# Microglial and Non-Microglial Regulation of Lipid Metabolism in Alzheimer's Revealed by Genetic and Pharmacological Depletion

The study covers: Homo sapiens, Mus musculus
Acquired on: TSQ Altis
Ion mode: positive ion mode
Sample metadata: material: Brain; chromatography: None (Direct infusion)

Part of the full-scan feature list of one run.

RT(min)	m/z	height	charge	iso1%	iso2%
6.23	706.4	4.3e5	-	-	-
6.23	810.0	4.0e5	-	-	-
6.23	633.2	3.8e5	-	-	-
6.23	830.2	3.5e5	-	-	-
6.23	614.6	3.5e5	-	-	-
6.23	662.3	2.9e5	-	-	-
6.25	601.3	8.2e5	-	-	-
6.25	677.0	3.5e5	-	-	-
6.25	657.0	3.3e5	-	-	-
6.26	608.3	7.6e5	-	-	-
6.26	661.3	3.6e5	-	-	-
6.26	702.5	3.1e5	-	-	-
6.26	708.0	3.0e5	-	-	-
6.26	889.1	2.9e5	-	-	-
6.26	646.5	2.9e5	-	-	-
6.27	644.2	5.7e5	-	-	-
6.27	902.7	4.6e5	-	-	-
6.27	689.3	3.6e5	-	-	-
6.27	603.6	3.3e5	-	-	-
6.29	666.2	4.3e5	-	-	-
6.29	886.4	4.0e5	-	-	-
6.29	987.6	2.8e5	-	-	-
6.30	620.5	4.6e5	-	-	-
6.30	808.1	4.5e5	-	-	-
6.30	625.0	4.1e5	-	-	-
6.30	658.8	3.2e5	-	-	-
6.30	988.7	3.0e5	-	-	-
6.30	745.7	2.9e5	-	-	-
6.31	821.5	5.7e5	-	-	-
6.31	626.3	3.6e5	-	-	-
6.33	899.7	4.3e5	-	-	-
6.33	703.1	3.6e5	-	-	-
6.33	729.4	3.5e5	-	-	-
6.33	687.0	3.2e5	-	-	-
6.34	928.3	3.0e5	-	-	-
6.34	732.0	3.0e5	-	-	-
6.35	732.5	4.6e5	-	-	-
6.35	672.3	3.9e5	-	-	-
6.35	722.7	3.8e5	-	-	-
6.37	778.4	4.9e5	-	-	-
6.37	838.2	4.5e5	-	-	-
6.38	645.5	5.6e5	-	-	-
6.38	649.3	3.4e5	-	-	-
6.38	882.2	2.9e5	-	-	-
6.39	911.5	6.7e5	-	-	-
6.39	781.1	6.4e5	-	-	-
6.39	613.5	3.5e5	-	-	-
6.39	623.9	2.9e5	-	-	-
6.39	777.8	2.9e5	-	-	-
6.41	753.5	1.0e6	-	-	-
6.41	674.3	5.6e5	-	-	-
6.41	655.2	4.2e5	-	-	-
6.41	833.8	3.2e5	-	-	-
6.41	933.3	2.9e5	-	-	-
6.41	646.9	2.8e5	-	-	-
6.41	720.9	2.8e5	-	-	-
6.42	943.7	3.8e5	-	-	-
6.42	614.3	3.8e5	-	-	-
6.42	655.5	3.5e5	-	-	-
6.42	942.3	2.9e5	-	-	-
6.43	804.1	4.5e5	-	-	-
6.43	880.9	3.1e5	-	-	-
6.43	622.7	3.0e5	-	-	-
6.43	660.9	2.9e5	-	-	-
6.45	719.3	5.4e5	-	-	-
6.45	666.5	3.2e5	-	-	-
6.45	884.9	3.1e5	-	-	-
6.45	925.6	3.0e5	-	-	-
6.46	803.5	6.3e5	-	-	-
6.46	951.4	3.3e5	-	-	-
6.46	879.6	3.0e5	-	-	-
6.47	686.8	3.8e5	-	-	-
6.47	689.6	3.2e5	-	-	-
6.47	860.2	2.9e5	-	-	-
6.47	902.0	2.9e5	-	-	-
6.47	853.7	2.7e5	-	-	-
6.49	677.5	2.9e5	-	-	-
6.50	730.9	3.4e5	-	-	-
6.50	630.6	3.3e5	-	-	-
6.50	618.4	2.9e5	-	-	-
6.51	751.0	3.4e5	-	-	-
6.51	601.0	3.4e5	-	-	-
6.51	773.8	3.0e5	-	-	-
6.53	748.5	4.0e5	-	-	-
6.54	647.4	4.3e5	-	-	-
6.54	716.4	4.2e5	-	-	-
6.54	746.1	3.6e5	-	-	-
6.54	672.9	3.1e5	-	-	-
6.54	626.1	3.1e5	-	-	-
6.54	720.0	3.1e5	-	-	-
6.54	728.6	2.8e5	-	-	-
6.55	646.3	4.0e5	-	-	-
6.55	823.8	3.6e5	-	-	-
6.55	941.1	3.4e5	-	-	-
6.55	863.5	3.2e5	-	-	-
6.57	967.3	5.3e5	-	-	-
6.57	629.6	4.3e5	-	-	-
6.57	640.8	3.8e5	-	-	-
6.57	707.2	3.8e5	-	-	-
6.57	703.8	3.5e5	-	-	-
6.57	674.0	3.3e5	-	-	-
6.57	604.6	3.1e5	-	-	-
6.57	714.4	3.0e5	-	-	-
6.57	917.6	2.8e5	-	-	-
6.58	900.6	5.3e5	-	-	-
6.58	879.7	2.8e5	-	-	-
6.59	620.7	3.7e5	-	-	-
6.61	748.3	3.8e5	-	-	-
6.61	943.5	3.5e5	-	-	-
6.61	715.6	3.0e5	-	-	-
6.61	613.9	2.8e5	-	-	-
6.62	753.8	5.9e5	-	-	-
6.62	650.6	3.8e5	-	-	-
6.62	934.2	3.0e5	-	-	-
6.62	867.7	2.8e5	-	-	-
6.62	628.6	2.8e5	-	-	-
6.63	661.6	6.0e5	1	67	-
6.63	730.4	4.7e5	-	-	-
6.63	826.8	3.9e5	-	-	-
6.63	898.8	3.8e5	-	-	-
6.63	830.8	2.9e5	-	-	-
6.65	928.7	7.5e5	-	-	-
6.65	916.3	3.1e5	1	76	-
6.65	909.5	3.1e5	-	-	-
6.65	958.8	2.8e5	-	-	-
6.66	996.5	5.7e5	-	-	-
6.66	756.9	3.6e5	-	-	-
6.66	998.8	3.2e5	-	-	-
6.66	921.5	3.1e5	-	-	-
6.66	825.7	2.9e5	-	-	-
6.67	974.7	3.2e5	1	79	-
6.67	688.7	2.8e5	-	-	-
6.69	726.5	6.3e5	1	36	-
6.69	936.6	4.2e5	-	-	-
6.69	729.0	3.3e5	-	-	-
6.69	751.8	3.2e5	-	-	-
6.69	632.7	2.9e5	-	-	-
6.69	648.9	2.8e5	-	-	-
6.70	858.5	6.1e5	1	53	-
6.70	777.8	4.8e5	-	-	-
6.73	890.4	3.7e5	-	-	-
6.73	702.9	3.3e5	-	-	-
6.73	713.5	3.1e5	-	-	-
6.73	833.0	3.0e5	-	-	-
6.74	684.1	4.8e5	-	-	-
6.74	616.3	3.5e5	-	-	-
6.74	894.6	3.3e5	1	77	-
6.74	898.4	2.9e5	-	-	-
6.74	872.0	2.9e5	-	-	-
6.77	746.8	4.4e5	-	-	-
6.77	758.7	4.4e5	-	-	-
6.77	618.0	3.8e5	-	-	-
6.77	690.6	2.9e5	-	-	-
6.78	862.4	3.3e5	-	-	-
6.79	664.8	3.2e5	-	-	-
6.79	909.6	3.0e5	-	-	-
6.81	726.1	2.9e5	-	-	-
6.81	758.0	2.8e5	-	-	-
6.82	662.9	3.2e5	-	-	-
6.82	643.6	3.1e5	-	-	-
6.82	619.8	2.9e5	-	-	-
6.83	748.1	4.2e5	-	-	-
6.83	778.9	3.8e5	-	-	-
6.83	879.3	3.2e5	-	-	-
6.85	753.3	6.3e5	-	-	-
6.85	647.2	3.8e5	-	-	-
6.85	620.9	3.4e5	-	-	-
6.85	648.7	3.2e5	-	-	-
6.86	877.2	3.2e5	1	89	-
6.87	745.0	3.1e5	-	-	-
6.87	717.9	3.0e5	-	-	-
6.87	717.1	2.8e5	-	-	-
6.89	722.1	6.5e5	-	-	-
6.89	852.7	3.8e5	-	-	-
6.89	626.9	3.4e5	-	-	-
6.89	698.9	2.9e5	-	-	-
6.90	640.5	3.6e5	-	-	-
6.91	710.4	5.6e5	-	-	-
6.91	929.1	3.1e5	-	-	-
6.93	612.3	7.1e5	-	-	-
